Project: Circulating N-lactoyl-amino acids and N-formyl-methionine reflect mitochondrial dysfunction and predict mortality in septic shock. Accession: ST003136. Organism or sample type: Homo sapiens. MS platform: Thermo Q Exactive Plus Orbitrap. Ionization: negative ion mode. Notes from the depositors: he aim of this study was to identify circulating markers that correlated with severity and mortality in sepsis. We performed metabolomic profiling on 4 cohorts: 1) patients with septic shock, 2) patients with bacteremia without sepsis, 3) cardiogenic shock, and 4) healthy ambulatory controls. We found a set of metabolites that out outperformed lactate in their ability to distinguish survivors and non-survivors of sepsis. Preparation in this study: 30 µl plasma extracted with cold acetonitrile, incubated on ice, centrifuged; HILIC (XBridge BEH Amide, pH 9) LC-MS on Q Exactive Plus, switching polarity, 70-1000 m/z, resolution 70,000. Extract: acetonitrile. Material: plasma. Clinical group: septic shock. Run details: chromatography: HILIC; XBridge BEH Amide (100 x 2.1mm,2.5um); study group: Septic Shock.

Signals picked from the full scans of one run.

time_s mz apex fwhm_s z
100 416.063 1.6e6 15 1
100 141.092 1.3e6 17 1
101 516.157 1.9e7 6 1
101 554.347 4.4e6 6 1
101 254.623 3.5e6 5 2
101 233.039 3.0e6 6 1
101 330.092 2.6e6 6 1
101 449.255 1.1e6 6 1
101 578.347 9.4e5 5 1
101 472.166 9.4e5 5 1
102 255.631 2.4e7 6 2
102 328.162 3.5e6 5 2
102 512.269 2.5e6 5 1
102 287.612 1.4e6 7 2
102 579.152 1.1e6 6 1
102 256.629 9.3e5 5 2
108 416.157 3.6e6 11 1
111 90.019 2.0e6 12 -
112 87.009 2.8e6 12 1
116 517.159 2.1e6 26 -
117 115.040 1.8e7 17 1
117 254.982 1.1e6 8 1
118 653.214 1.6e6 10 1
119 255.056 4.0e6 22 1
119 599.099 2.2e6 8 1
120 165.056 6.4e6 22 1
124 80.917 8.9e6 4 -
126 142.917 1.2e6 7 -
127 299.046 1.5e7 23 1
127 378.972 3.8e6 13 1
129 80.917 1.1e7 13 -
129 140.919 1.2e6 16 -
129 178.844 9.4e5 17 -
130 78.919 9.3e6 10 -
130 180.842 9.4e5 17 -
131 121.030 1.2e6 22 1
132 78.919 1.0e7 12 -
132 101.025 6.4e6 6 -
133 433.087 7.3e6 19 1
133 151.051 1.0e6 12 1
